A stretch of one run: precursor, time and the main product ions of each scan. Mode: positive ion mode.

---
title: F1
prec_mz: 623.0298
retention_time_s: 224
peaks:
  623.0375: 999
  83.0897: 764
  407.9092: 705
  501.4009: 656
  360.9778: 646
  333.9526: 627
  335.0323: 627
  331.9504: 607
  338.8489: 597
  586.9003: 597
  207.1253: 587
  305.9624: 568
  360.9325: 568
  484.7651: 568
  354.9267: 558
  261.1317: 548
  466.9313: 548
  241.1236: 539
  289.9471: 539
  374.8135: 539
  602.0067: 539
  209.0177: 529
  297.9352: 519
  494.9278: 519
  360.0456: 509
  169.1505: 500
  413.9858: 500
  417.9670: 500

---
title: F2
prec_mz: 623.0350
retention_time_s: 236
peaks:
  540.0071: 999
  623.0320: 846
  478.0005: 576
  264.7707: 562
  393.9930: 532
  586.1634: 532
  387.1549: 511
  477.9673: 511
  344.0019: 503
  353.0901: 496
  111.0898: 474
  235.0872: 467
  245.9377: 467
  357.2258: 467
  500.9167: 460
  415.9900: 430
  478.7178: 430
  224.0945: 423
  437.0110: 423
  371.2734: 416
  394.9774: 416
  558.0129: 416
  261.0609: 409
  140.1474: 401
  402.9539: 401
  462.9235: 401
  542.0104: 401
  191.9514: 394

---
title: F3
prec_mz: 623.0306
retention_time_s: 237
peaks:
  623.0391: 999
  540.0052: 666
  184.0768: 608
  621.3016: 593
  112.0935: 536
  304.9998: 536
  289.9444: 521
  351.0164: 521
  477.9831: 521
  120.0871: 507
  126.0604: 485
  167.1220: 485
  247.1112: 478
  395.9577: 478
  396.9987: 478
  353.1685: 470
  215.1165: 449
  541.0032: 441
  309.0785: 434
  540.0574: 420
  145.0600: 406
  272.8660: 406
  322.1443: 406
  332.9506: 406
  250.9821: 398
  268.9857: 398
  408.9494: 398
  106.0430: 391

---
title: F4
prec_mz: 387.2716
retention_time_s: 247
peaks:
  205.1331: 999
  178.1221: 375
  184.9740: 120
  287.1205: 119
  154.9433: 116
  185.0443: 116
  109.0731: 111
  205.0647: 111
  185.1011: 100
  123.1184: 95
  143.0876: 92
  277.1313: 92
  119.0524: 87
  217.0448: 87
  279.0306: 87
  139.9968: 85
  324.2127: 85
  95.0646: 84
  209.1094: 84
  223.0452: 84
  196.1351: 82
  199.0690: 82
  206.1317: 82
  133.1057: 81
  349.2197: 79
  295.1280: 76
  195.1814: 70
  244.0614: 70

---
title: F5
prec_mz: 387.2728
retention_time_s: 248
peaks:
  205.1322: 999
  178.1229: 374
  251.0420: 126
  196.1407: 110
  325.8399: 103
  140.0745: 101
  206.1344: 101
  185.0011: 100
  211.1207: 100
  219.9627: 98
  202.1095: 96
  259.0446: 93
  331.2299: 93
  196.1714: 91
  107.0522: 87
  167.0783: 87
  180.0759: 87
  207.1386: 87
  214.9183: 84
  279.1271: 84
  179.1355: 82
  228.9830: 82
  158.9651: 80
  253.2862: 80
  349.8368: 80
  370.1367: 80
  228.1086: 79
  264.9356: 77

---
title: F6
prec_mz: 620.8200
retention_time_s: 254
peaks:
  568.3163: 999
  146.1016: 973
  278.1648: 973
  417.2029: 946
  519.7886: 933
  552.9728: 933
  191.1315: 894
  588.2681: 855
  456.9210: 841
  155.1042: 828
  245.0717: 802
  185.0999: 789
  483.2574: 776
  561.3057: 776
  133.0906: 736
  177.1166: 736
  254.0967: 736
  428.2004: 736
  527.0331: 723
  246.0717: 710
  427.1193: 710
  373.2216: 697
  405.1873: 697
  464.8799: 683
  498.8576: 683
  506.1385: 683
  310.1416: 670
  380.8600: 670

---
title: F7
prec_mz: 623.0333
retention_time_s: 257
peaks:
  623.0306: 999
  89.0673: 860
  98.9881: 806
  540.0020: 806
  291.9303: 774
  90.0643: 752
  130.1027: 741
  361.2118: 720
  542.0197: 720
  242.0256: 709
  457.9670: 709
  159.0957: 698
  311.1472: 698
  557.9813: 698
  143.1209: 677
  369.9188: 677
  478.9701: 666
  402.0366: 644
  540.0155: 644
  149.0136: 634
  541.0159: 634
  340.0793: 623
  184.0768: 591
  420.9142: 580
  455.1214: 548
  469.9081: 537
  563.1205: 516
  177.0558: 505

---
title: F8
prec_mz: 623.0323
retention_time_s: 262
peaks:
  540.0076: 999
  623.0323: 864
  173.0976: 541
  115.9692: 533
  418.7923: 511
  98.9901: 503
  360.8607: 503
  135.0877: 488
  120.0872: 473
  137.0958: 473
  253.9131: 473
  337.9969: 473
  354.1780: 473
  141.0738: 466
  142.9546: 466
  223.0603: 466
  417.3982: 458
  133.0967: 451
  259.1183: 443
  540.0763: 443
  258.1689: 436
  301.1518: 436
  462.2097: 436
  474.9027: 428
  129.1071: 421
  348.0732: 413
  377.3306: 413
  420.9674: 413

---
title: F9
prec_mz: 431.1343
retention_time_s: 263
peaks:
  409.1351: 999
  166.1377: 594
  185.0996: 483
  371.1014: 327
  410.1442: 249
  418.1445: 249
  127.0367: 234
  199.1154: 220
  350.0900: 218
  126.0292: 201
  408.1311: 199
  196.0546: 196
  100.0271: 187
  333.4117: 182
  186.1064: 175
  429.3122: 168
  140.0427: 166
  244.9942: 166
  323.0081: 166
  98.0136: 163
  348.0881: 163
  135.0831: 161
  431.1346: 161
  170.0773: 159
  258.0604: 156
  341.0888: 156
  429.2134: 149
  347.1838: 147

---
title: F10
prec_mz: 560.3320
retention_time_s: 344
peaks:
  184.0766: 999
  125.0026: 251
  186.0788: 224
  86.1005: 214
  283.0698: 161
  368.0708: 159
  265.0717: 153
  499.2621: 143
  171.1158: 128
  359.2567: 128
  123.0832: 124
  125.0248: 122
  183.0140: 120
  143.0839: 118
  207.1224: 118
  268.1486: 118
  121.1065: 116
  208.0732: 116
  394.9392: 116
  243.2165: 114
  434.9856: 114
  542.3101: 114
  285.2277: 112
  323.1831: 112
  348.8598: 112
  302.2705: 110
  321.1316: 110
  443.6684: 110

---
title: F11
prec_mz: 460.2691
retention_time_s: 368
peaks:
  119.0902: 999
  135.0833: 387
  107.0892: 267
  120.0942: 253
  111.0522: 177
  325.0905: 163
  129.0596: 159
  360.0718: 159
  137.0981: 152
  187.0725: 152
  271.0271: 152
  271.1253: 150
  361.0872: 150
  103.0554: 140
  269.1487: 134
  263.1270: 131
  98.0766: 129
  268.0476: 129
  117.0721: 124
  136.0875: 124
  361.1439: 124
  258.1177: 117
  284.9726: 115
  387.2528: 113
  322.0512: 110
  257.0522: 106
  282.9126: 106
  383.1875: 106

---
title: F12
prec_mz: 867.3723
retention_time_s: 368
peaks:
  453.1660: 999
  454.1707: 420
  455.1647: 175
  437.1940: 99
  103.0655: 76
  537.8950: 75
  529.1393: 68
  362.8723: 62
  190.1217: 59
  102.0711: 57
  185.0835: 55
  423.2666: 54
  461.2400: 53
  517.0914: 53
  307.2466: 52
  404.9636: 52
  379.1475: 52
  692.1132: 52
  519.2453: 51
  766.9982: 51
  317.1614: 50
  454.0649: 50
  271.1351: 48
  555.9501: 48
  556.8598: 48
  156.1458: 47
  456.1313: 46
  319.2038: 46

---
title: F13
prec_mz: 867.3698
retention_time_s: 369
peaks:
  453.1660: 999
  454.1691: 431
  437.1911: 181
  455.1703: 113
  453.2177: 97
  104.1175: 67
  140.1474: 66
  157.0935: 66
  733.9133: 65
  749.7765: 63
  265.1136: 62
  225.1013: 61
  453.2809: 61
  555.3220: 61
  453.7526: 59
  453.5155: 58
  495.2149: 58
  303.7859: 57
  451.1311: 57
  333.1972: 55
  385.0145: 55
  404.8314: 54
  434.3472: 54
  437.2561: 54
  515.1494: 54
  448.2395: 53
  607.3243: 53
  230.1094: 52

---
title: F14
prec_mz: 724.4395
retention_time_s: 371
peaks:
  437.1938: 999
  438.1935: 232
  439.1989: 113
  164.9347: 89
  438.2644: 89
  338.3257: 71
  437.2935: 61
  368.8262: 56
  473.7293: 55
  140.1444: 54
  428.0895: 52
  345.9882: 49
  473.1108: 49
  428.2623: 48
  552.1227: 46
  650.2499: 46
  309.2288: 45
  436.7160: 45
  523.3798: 45
  564.9475: 45
  665.3609: 45
  550.7830: 44
  640.4031: 44
  492.8821: 43
  384.9911: 42
  413.2619: 42
  689.8087: 42
  284.8842: 41

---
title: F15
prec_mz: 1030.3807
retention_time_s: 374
peaks:
  616.1764: 999
  617.1779: 449
  618.1852: 128
  615.1946: 45
  614.1788: 44
  221.1376: 39
  634.1968: 38

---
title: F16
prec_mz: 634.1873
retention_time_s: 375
peaks:
  616.1747: 999
  617.1761: 476
  557.1592: 261
  614.1759: 214
  573.2554: 202
  615.1864: 172
  632.1663: 138
  95.0918: 111
  124.0914: 111
  618.1956: 109
  149.1130: 105
  562.3518: 103
  161.0772: 102
  184.0716: 96
  177.1140: 93
  509.2515: 91
  60.9819: 88
  563.1770: 88
  343.2169: 87
  365.2311: 87
  391.2410: 87
  425.2235: 87
  570.0806: 85
  573.1317: 85
  304.2399: 84
  558.1650: 84
  164.0831: 82
  344.1972: 82

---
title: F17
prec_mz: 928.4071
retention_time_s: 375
peaks:
  616.1755: 999
  617.1790: 471
  618.1810: 148
  614.1743: 119
  615.1808: 66
  617.2760: 37
  656.1710: 31
  576.1957: 31
  634.1808: 31

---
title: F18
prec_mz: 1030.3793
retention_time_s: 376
peaks:
  616.1794: 999
  617.1826: 531
  656.1667: 159
  614.1794: 111
  615.1826: 106
  618.1847: 96
  634.1829: 96
  578.1202: 82
  616.3227: 81
  671.1570: 81
  594.1843: 80
  437.1854: 76
  359.2536: 74
  617.0131: 74
  624.0047: 74
  224.0171: 73
  894.3187: 73
  403.2092: 72
  782.1006: 70
  737.1317: 69
  855.9976: 69
  883.8928: 69
  209.1239: 66
  658.1711: 65
  812.0225: 64
  434.9066: 62
  542.3158: 61
  489.0677: 57

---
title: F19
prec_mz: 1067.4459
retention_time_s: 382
peaks:
  616.1744: 999
  617.1772: 381
  618.1786: 242
  614.1866: 123
  498.3782: 99
  241.1511: 87
  1067.4486: 83
  617.1129: 79
  615.3156: 77
  124.1218: 76
  683.0484: 76
  772.5238: 75
  938.0757: 73
  676.1253: 71
  656.1554: 69
  615.9833: 68
  655.1503: 68
  617.0785: 67
  752.1022: 67
  1064.4922: 63
  615.5276: 61
  736.1367: 59
  657.1667: 57
  615.8975: 56
  778.1917: 56
  632.2047: 55
  1065.4523: 55
  620.6970: 52

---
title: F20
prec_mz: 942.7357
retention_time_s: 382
peaks:
  616.1761: 999
  617.1772: 819
  618.1736: 241
  614.1793: 147
  656.1706: 142
  616.2666: 113
  616.8549: 95
  293.1405: 87
  749.1395: 77
  618.5377: 74
  376.6548: 70
  614.0588: 67
  701.1840: 67
  157.0885: 66
  938.3497: 65
  616.9340: 62
  689.0828: 60
  616.0060: 58
  673.9097: 58
  700.0895: 57
  833.0414: 57
  685.1801: 56
  938.3896: 56
  940.4241: 56
  574.1600: 55
  616.3613: 53
  607.2751: 52
  690.1477: 51

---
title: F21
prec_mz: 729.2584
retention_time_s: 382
peaks:
  616.1741: 999
  617.1781: 405
  656.1769: 179
  657.1622: 112
  614.1843: 102
  618.1723: 102
  658.1556: 95
  491.0434: 90
  491.3385: 88
  184.0756: 85
  116.9946: 82
  356.2833: 78
  595.1666: 76
  661.6075: 76
  542.4545: 75
  361.2803: 73
  622.3373: 72
  365.2349: 71
  394.1914: 71
  692.3428: 71
  727.3686: 69
  678.1343: 68
  189.1608: 65
  521.1413: 65
  680.1318: 65
  616.0505: 64
  104.1114: 63
  133.0851: 63

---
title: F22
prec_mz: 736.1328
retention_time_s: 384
peaks:
  616.1743: 999
  617.1746: 736
  124.0819: 291
  184.0723: 235
  734.2615: 229
  618.1810: 209
  138.1076: 199
  595.1718: 196
  522.1590: 194
  656.1668: 162
  657.1781: 158
  281.0599: 149
  663.6339: 138
  733.2545: 132
  345.0829: 127
  133.0874: 125
  478.5351: 123
  104.1111: 119
  302.2807: 117
  351.1847: 117
  421.1548: 114
  498.1476: 114
  521.1566: 114
  619.4200: 114
  662.6193: 114
  89.0655: 112
  589.3487: 112
  385.2563: 108

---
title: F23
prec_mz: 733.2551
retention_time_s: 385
peaks:
  616.1725: 999
  617.1799: 866
  656.1654: 268
  618.1915: 197
  733.2450: 186
  482.1508: 146
  420.2413: 140
  594.1823: 139
  427.1931: 133
  550.1810: 128
  133.0931: 124
  140.1497: 122
  177.1113: 122
  233.1466: 118
  238.1631: 118
  403.7680: 117
  563.6392: 113
  497.1807: 108
  203.1904: 106
  167.0320: 104
  322.2008: 102
  521.0083: 102
  351.2397: 98
  409.2466: 98
  612.1849: 97
  635.6529: 97
  493.1378: 95
  543.1445: 95

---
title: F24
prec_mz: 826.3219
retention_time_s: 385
peaks:
  616.1750: 999
  617.1792: 651
  614.1757: 261
  618.1783: 197
  611.0773: 100
  634.1833: 92
  615.1760: 84
  461.2780: 75
  144.0786: 73
  602.5425: 73
  619.9740: 68
  229.1664: 67
  465.1798: 67
  663.6234: 67
  143.0876: 66
  527.4350: 66
  337.2003: 65
  617.3810: 64
  499.1372: 63
  657.1902: 62
  85.0945: 61
  184.0738: 61
  355.1922: 60
  676.1717: 60
  657.1462: 58
  231.1477: 57
  527.4803: 56
  656.1954: 56

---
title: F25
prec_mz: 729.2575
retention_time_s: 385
peaks:
  616.1743: 999
  617.1770: 385
  184.0742: 202
  594.1506: 164
  617.2764: 136
  614.1776: 128
  522.1432: 108
  634.1903: 108
  452.3012: 106
  588.4030: 105
  616.2454: 102
  182.0363: 99
  612.1848: 99
  401.0724: 95
  571.2200: 95
  264.1628: 94
  550.1763: 94
  595.1830: 94
  690.1371: 94
  233.0980: 92
  178.1152: 91
  367.1634: 88
  487.5125: 88
  54.0526: 83
  244.1235: 83
  389.2264: 83
  390.2350: 83
  401.2237: 81

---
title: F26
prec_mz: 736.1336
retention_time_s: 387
peaks:
  616.1776: 999
  617.1799: 509
  733.2498: 243
  618.1823: 229
  345.7474: 161
  523.1425: 150
  185.0793: 147
  656.1634: 143
  594.1585: 126
  613.2161: 119
  657.1724: 117
  256.0838: 112
  277.1542: 110
  227.1036: 108
  538.3690: 108
  87.0491: 107
  454.2094: 107
  437.1792: 101
  455.1928: 101
  477.6565: 101
  109.1042: 100
  610.5511: 100
  135.1244: 98
  184.0772: 98
  618.0645: 98
  264.2659: 94
  321.1310: 94
  347.2200: 94

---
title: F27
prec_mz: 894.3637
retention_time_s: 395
peaks:
  616.1735: 999
  617.1765: 444
  656.1725: 273
  614.1807: 170
  618.1767: 167
  520.3390: 127
  657.1683: 125
  542.3254: 122
  546.2531: 114
  524.2654: 109
  264.0304: 80
  526.2987: 76
  104.1122: 74
  374.2284: 68
  617.0526: 68
  241.1944: 66
  663.6442: 65
  186.0407: 64
  620.6480: 64
  541.9224: 63
  542.2463: 63
  321.2276: 62
  403.1693: 61
  444.5101: 61
  187.1567: 60
  584.2397: 60
  341.9109: 58
  581.3221: 58

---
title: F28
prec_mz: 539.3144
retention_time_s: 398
peaks:
  483.2462: 999
  104.1122: 592
  484.2558: 166
  184.0776: 150
  86.0986: 113
  111.8726: 75
  146.9854: 74
  539.3195: 72
  279.1852: 67
  315.1925: 67
  454.7820: 66
  524.3669: 62
  331.1430: 60
  371.1852: 60
  274.1579: 59
  471.1540: 59
  83.0914: 59
  105.1203: 58
  257.1189: 58
  147.1221: 57
  337.2694: 56
  510.2702: 55
  373.3329: 54
  237.1090: 53
  447.7008: 51
  424.4654: 51
  501.2906: 51
  496.0866: 49

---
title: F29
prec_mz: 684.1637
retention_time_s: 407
peaks:
  656.1695: 999
  521.1385: 616
  594.1701: 525
  184.0743: 408
  657.1707: 317
  654.1666: 233
  612.1810: 208
  110.0781: 202
  522.1415: 202
  595.1631: 181
  658.1691: 170
  616.1866: 168
  655.1691: 168
  496.3303: 165
  161.0571: 156
  270.0756: 156
  291.0683: 154
  638.1671: 154
  433.2335: 152
  383.3119: 147
  592.8913: 147
  379.3293: 143
  401.2279: 143
  212.1357: 140
  253.1692: 138
  267.0916: 138
  549.3516: 138
  551.2355: 138

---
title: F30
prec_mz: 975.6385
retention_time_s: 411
peaks:
  496.3393: 999
  497.3409: 403
  518.3159: 300
  519.3296: 200
  616.1785: 187
  184.0768: 173
  104.1110: 152
  498.3434: 91
  465.3423: 75
  518.3740: 64
  386.4741: 63
  430.8654: 63
  478.3953: 63
  648.2534: 59
  333.1822: 58
  614.2158: 57
  518.3868: 56
  566.1285: 56
  617.1584: 56
  386.7867: 53
  478.3264: 52
  617.2000: 51
  536.3093: 49
  619.1917: 49
  278.8478: 48
  478.3649: 48
  479.3401: 48
  499.3322: 48

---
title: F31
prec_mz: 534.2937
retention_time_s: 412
peaks:
  195.0146: 999
  218.8964: 813
  244.8661: 779
  203.1307: 768
  293.2083: 692
  227.9672: 681
  420.2572: 681
  82.0762: 659
  323.2575: 659
  177.0212: 648
  499.3366: 648
  295.2302: 637
  158.9022: 615
  297.1733: 615
  342.1420: 615
  460.2493: 604
  255.2288: 582
  184.0725: 560
  413.2451: 560
  105.9527: 549
  167.0703: 549
  309.1584: 538
  278.1446: 527
  104.1092: 516
  280.2004: 516
  333.1423: 516
  445.3110: 516
  467.2095: 516

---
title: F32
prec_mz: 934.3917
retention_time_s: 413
peaks:
  616.1749: 999
  617.1766: 298
  618.1744: 196
  184.0765: 167
  104.1139: 115
  614.1803: 96
  518.3237: 69
  528.3845: 69
  188.1042: 62
  619.2169: 62
  898.5259: 59
  615.2316: 59
  313.1840: 55
  160.9208: 53
  496.4805: 53
  657.1838: 52
  299.1231: 50
  459.2290: 49
  496.3362: 49
  518.1220: 49
  590.2366: 49
  691.2916: 48
  749.5256: 48
  932.4916: 48
  606.1879: 47
  745.4876: 47
  351.1875: 47
  635.1768: 47

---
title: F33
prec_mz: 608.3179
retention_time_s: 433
peaks:
  184.0739: 999
  423.3134: 343
  245.1058: 192
  200.1248: 189
  133.0880: 165
  424.3127: 165
  313.2757: 139
  349.2347: 139
  159.0713: 138
  337.1856: 136
  164.9362: 133
  371.8478: 133
  137.1381: 122
  109.1075: 121
  182.0845: 121
  417.0281: 117
  283.1229: 116
  318.8909: 114
  559.1882: 114
  315.0935: 110
  340.2696: 110
  423.0780: 110
  464.3526: 110
  95.0898: 109
  222.1228: 109
  365.1356: 107
  231.1416: 105
  303.2005: 105

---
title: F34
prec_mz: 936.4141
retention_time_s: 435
peaks:
  616.1757: 999
  617.1801: 358
  616.3634: 165
  618.1803: 122
  614.1783: 116
  615.1846: 81
  184.0762: 59
  287.1545: 57
  361.2685: 56
  618.3681: 49
  420.6696: 47
  615.8191: 44
  694.5994: 43
  183.1834: 42
  361.3630: 39
  719.4884: 38
  365.2086: 37
  317.1721: 36
  359.1860: 35
  362.7435: 35
  422.1264: 35
  621.4554: 35
  322.2867: 34
  351.2213: 34
  355.2412: 34
  377.2014: 34
  140.0745: 33
  618.2884: 33

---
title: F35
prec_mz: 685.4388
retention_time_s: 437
peaks:
  365.2050: 999
  365.1364: 912
  366.1374: 507
  366.2173: 439
  367.2177: 282
  184.0734: 216
  165.0903: 191
  341.1797: 191
  363.2518: 168
  397.1292: 161
  328.8175: 153
  188.1096: 148
  125.1358: 146
  295.2578: 146
  367.1634: 146
  469.1583: 146
  423.3481: 144
  445.2814: 142
  361.2377: 138
  225.0893: 136
  161.1175: 131
  406.2443: 131
  605.3906: 127
  337.2295: 123
  343.2246: 123
  344.1860: 123
  346.1064: 119
  418.1535: 119

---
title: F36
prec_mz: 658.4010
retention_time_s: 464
peaks:
  616.1732: 999
  184.0761: 703
  617.1840: 269
  618.1811: 152
  445.1935: 131
  348.9376: 125
  601.3023: 121
  624.2441: 121
  532.3860: 120
  589.4694: 115
  146.9871: 113
  364.2517: 112
  531.5469: 108
  86.1023: 107
  125.0003: 105
  310.2362: 104
  409.1182: 104
  417.2639: 104
  448.3531: 104
  655.2768: 104
  107.0688: 102
  133.8475: 102
  85.0322: 100
  385.1805: 100
  557.1634: 100
  600.3716: 100
  206.0537: 97
  292.1137: 97

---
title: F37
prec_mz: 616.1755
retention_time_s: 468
peaks:
  616.1759: 999
  557.1647: 531
  614.1802: 221
  558.1659: 153
  321.2397: 84
  177.1138: 77
  322.2435: 72
  556.8637: 61
  559.1786: 59
  277.1014: 53
  555.1678: 53
  343.2235: 50
  249.1618: 49
  167.8962: 48
  204.1320: 48
  263.2558: 47
  349.2684: 45
  321.1946: 43
  320.2412: 43
  398.2190: 43
  460.8979: 43
  403.0891: 42
  139.0786: 41
  151.0977: 41
  312.2524: 41
  343.1909: 41
  502.5179: 41
  317.1397: 40

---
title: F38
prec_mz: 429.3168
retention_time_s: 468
peaks:
  429.3181: 999
  324.3249: 341
  325.3342: 137
  131.0934: 96
  105.0728: 92
  133.1194: 90
  125.0068: 86
  175.1564: 84
  427.3341: 84
  153.0784: 83
  375.2401: 83
  164.1161: 82
  238.1108: 82
  215.1163: 80
  84.9698: 78
  98.0725: 78
  187.0233: 78
  339.3388: 78
  91.0592: 75
  421.3298: 75
  179.1140: 71
  164.8477: 70
  165.0979: 70
  151.1172: 69
  170.0433: 69
  375.1670: 66
  203.9446: 65
  345.2155: 63

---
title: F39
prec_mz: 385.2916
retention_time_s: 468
peaks:
  385.2901: 999
  324.3268: 111
  155.0843: 88
  140.0696: 81
  241.1263: 74
  246.1058: 74
  383.2648: 67
  135.0863: 65
  327.0715: 64
  261.1891: 63
  325.3215: 63
  303.1416: 62
  233.0281: 60
  135.1198: 59
  252.1168: 59
  267.2733: 58
  339.2253: 58
  159.1204: 57
  256.1316: 57
  271.0922: 57
  209.1179: 56
  129.0279: 55
  382.3975: 54
  86.0248: 51
  183.0352: 51
  245.0965: 51
  95.0917: 50
  237.0783: 50

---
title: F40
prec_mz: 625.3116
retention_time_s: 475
peaks:
  184.0761: 999
  625.3097: 311
  185.0801: 240
  622.0286: 127
  350.2682: 102
  622.3911: 102
  623.3843: 96
  325.1970: 83
  254.1411: 80
  439.3412: 80
  540.0109: 80
  111.1108: 79
  370.2247: 77
  157.1284: 76
  183.0166: 76
  312.0104: 76
  329.2288: 75
  321.2704: 74
  478.3221: 74
  342.1242: 72
  623.0217: 72
  125.9912: 70
  502.8304: 69
  282.2443: 68
  118.9810: 67
  140.0698: 67
  377.3189: 67
  411.2036: 66

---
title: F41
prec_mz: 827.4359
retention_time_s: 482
peaks:
  184.0755: 999
  425.2116: 529
  426.2151: 213
  125.0003: 110
  365.1997: 81
  647.4771: 70
  264.1047: 67
  164.9295: 63
  393.2961: 61
  403.1971: 60
  369.3454: 59
  462.3418: 57
  269.8273: 56
  381.8576: 56
  473.1798: 55
  615.1628: 55
  225.1729: 53
  477.3443: 53
  427.2106: 53
  141.0690: 52
  255.1720: 52
  525.2048: 51
  562.3517: 51
  813.5390: 51
  183.1214: 50
  403.2730: 49
  426.8441: 49
  635.3337: 49

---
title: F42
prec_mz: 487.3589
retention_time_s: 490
peaks:
  487.3596: 999
  184.0759: 60
  413.4914: 59
  85.1091: 58
  157.0409: 54
  243.9865: 53
  226.9538: 52
  165.1003: 48
  288.1382: 46
  321.2519: 45
  373.2593: 43
  133.1055: 42
  298.7550: 42
  337.2217: 42
  123.0499: 42
  189.0429: 42
  371.1838: 42
  212.0310: 40
  380.9525: 40
  440.7872: 40
  353.1193: 39
  207.0675: 39
  280.9028: 39
  485.2760: 38
  287.1370: 37
  136.0664: 36
  336.9954: 36
  289.1582: 36

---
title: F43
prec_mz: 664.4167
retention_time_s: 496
peaks:
  184.0750: 999
  164.9328: 134
  185.0782: 121
  125.0025: 111
  331.2209: 108
  355.2844: 108
  170.7882: 107
  211.0947: 97
  661.4492: 90
  664.4100: 82
  275.1232: 79
  118.0505: 73
  119.1328: 73
  185.1201: 73
  456.1566: 70
  124.0886: 68
  209.1296: 68
  354.3013: 66
  137.0515: 63
  393.8361: 63
  113.1440: 62
  244.8603: 62
  579.4115: 62
  662.4396: 61
  355.2274: 60
  320.1135: 58
  333.2335: 58
  408.3225: 58

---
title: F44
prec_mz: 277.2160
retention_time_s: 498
peaks:
  149.0265: 999
  203.0863: 233
  93.0444: 171
  209.0892: 146
  150.0294: 144
  174.0742: 137
  166.1006: 135
  175.1011: 130
  167.0355: 128
  205.1016: 128
  165.0902: 123
  268.0895: 123
  117.0749: 119
  192.0916: 119
  161.0972: 116
  85.0890: 114
  121.0342: 112
  115.0589: 110
  191.0874: 110
  217.1033: 110
  149.0546: 105
  179.0886: 103
  164.9421: 100
  215.0783: 98
  218.1120: 98
  111.0897: 94
  190.0775: 94
  105.0728: 71

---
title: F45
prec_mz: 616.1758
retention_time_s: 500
peaks:
  616.1772: 999
  557.1622: 644
  555.1628: 147
  305.2402: 134
  321.2358: 126
  558.1681: 117
  172.1834: 107
  614.1923: 99
  332.2255: 95
  99.0652: 91
  133.0866: 85
  184.0830: 81
  442.3837: 81
  120.9709: 79
  347.2428: 79
  301.1310: 77
  276.9429: 74
  483.7238: 71
  557.2377: 69
  329.1494: 68
  341.1689: 68
  343.2281: 68
  165.1160: 67
  186.0760: 67
  375.2482: 67
  468.5001: 67
  544.1877: 67
  346.1990: 66

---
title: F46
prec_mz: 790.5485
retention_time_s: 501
peaks:
  184.0755: 999
  605.5510: 157
  788.5504: 106
  185.0775: 105
  772.5337: 78
  647.4945: 77
  633.3950: 75
  392.2995: 74
  387.1783: 72
  457.1719: 72
  336.9852: 70
  366.0865: 69
  770.5499: 65
  287.8319: 63
  389.2385: 63
  381.2637: 62
  131.0931: 61
  137.0608: 61
  150.9342: 61
  500.5819: 61
  512.8915: 61
  772.5878: 60
  594.3685: 59
  787.6631: 59
  313.8178: 58
  417.2721: 58
  444.1708: 58
  186.0760: 57

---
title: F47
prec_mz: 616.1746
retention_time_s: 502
peaks:
  616.1765: 999
  557.1620: 333
  614.1829: 159
  558.1662: 139
  337.1017: 98
  236.9314: 95
  337.1331: 91
  449.7049: 91
  284.1407: 88
  335.2491: 88
  156.9464: 87
  274.9350: 87
  177.1350: 84
  195.0619: 84
  177.1138: 80
  453.8497: 79
  336.0769: 78
  305.2255: 76
  499.1638: 76
  544.1640: 76
  546.3363: 76
  585.0228: 76
  589.1891: 74
  373.1599: 72
  136.9351: 71
  463.4878: 71
  246.8829: 70
  279.1700: 70

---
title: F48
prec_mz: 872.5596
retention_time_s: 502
peaks:
  184.0766: 999
  104.1093: 195
  616.2130: 185
  872.5726: 162
  155.0943: 156
  682.1652: 150
  278.1480: 146
  868.6032: 144
  86.1022: 142
  191.1067: 138
  833.4828: 136
  555.3588: 132
  378.3424: 130
  683.5365: 124
  291.8723: 122
  124.9980: 118
  867.9199: 118
  181.1148: 116
  512.1935: 114
  669.5118: 114
  867.6294: 114
  418.9179: 112
  484.0469: 112
  852.5459: 112
  239.2317: 108
  870.3401: 108
  713.5016: 106
  870.5721: 106

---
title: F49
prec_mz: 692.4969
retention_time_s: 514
peaks:
  360.2565: 999
  184.0740: 798
  306.7206: 551
  361.2667: 523
  204.0896: 476
  363.2781: 436
  119.0677: 425
  353.2731: 402
  89.0681: 391
  121.1065: 391
  359.2665: 391
  431.9683: 391
  321.1991: 385
  367.2169: 379
  180.0705: 367
  188.0497: 362
  231.8162: 362
  363.2164: 362
  309.1868: 356
  409.3313: 356
  376.2616: 345
  471.8793: 345
  362.8304: 339
  148.9820: 333
  413.2692: 333
  197.1553: 327
  157.0188: 322
  354.2751: 322

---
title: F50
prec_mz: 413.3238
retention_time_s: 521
peaks:
  413.3235: 999
  184.0768: 142
  153.0554: 129
  217.2060: 105
  312.1086: 104
  148.1268: 95
  185.0778: 92
  135.1207: 87
  123.0523: 83
  297.2731: 83
  221.1139: 75
  167.0731: 74
  140.0791: 72
  232.2128: 72
  277.2339: 72
  86.1023: 71
  111.8432: 71
  219.2115: 71
  131.0908: 69
  189.1772: 69
  147.1221: 67
  243.2888: 67
  304.1497: 67
  123.1206: 66
  88.8873: 65
  121.9654: 63
  277.2108: 63
  278.1747: 62

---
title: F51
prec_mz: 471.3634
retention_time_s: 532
peaks:
  471.3635: 999
  267.1662: 36
  142.9521: 34
  209.0893: 33
  299.1679: 32
  131.0885: 31
  359.2950: 31
  391.7286: 31
  102.0750: 30
  394.9061: 30
  189.0842: 28
  284.7241: 28
  235.1236: 28
  307.1161: 27
  343.1874: 26
  416.3547: 26
  396.1118: 25
  416.8497: 25
  293.1950: 24
  121.0732: 24
  177.7838: 24
  127.1159: 23
  270.3140: 23
  95.0355: 23
  165.1236: 23
  147.1245: 23
  217.0068: 23
  437.2310: 23

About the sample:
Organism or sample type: Mus musculus
Instrument: maXis
Study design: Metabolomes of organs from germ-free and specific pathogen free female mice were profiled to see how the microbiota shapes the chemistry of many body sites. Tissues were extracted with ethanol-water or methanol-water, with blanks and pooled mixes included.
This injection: extract: methanol-water (1:1); genotype: germ free; health: healthy; method: extraction methanol-water (1:1); C18 positive ESI; sex: female
Data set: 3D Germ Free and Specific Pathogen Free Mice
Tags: mouse
Accession: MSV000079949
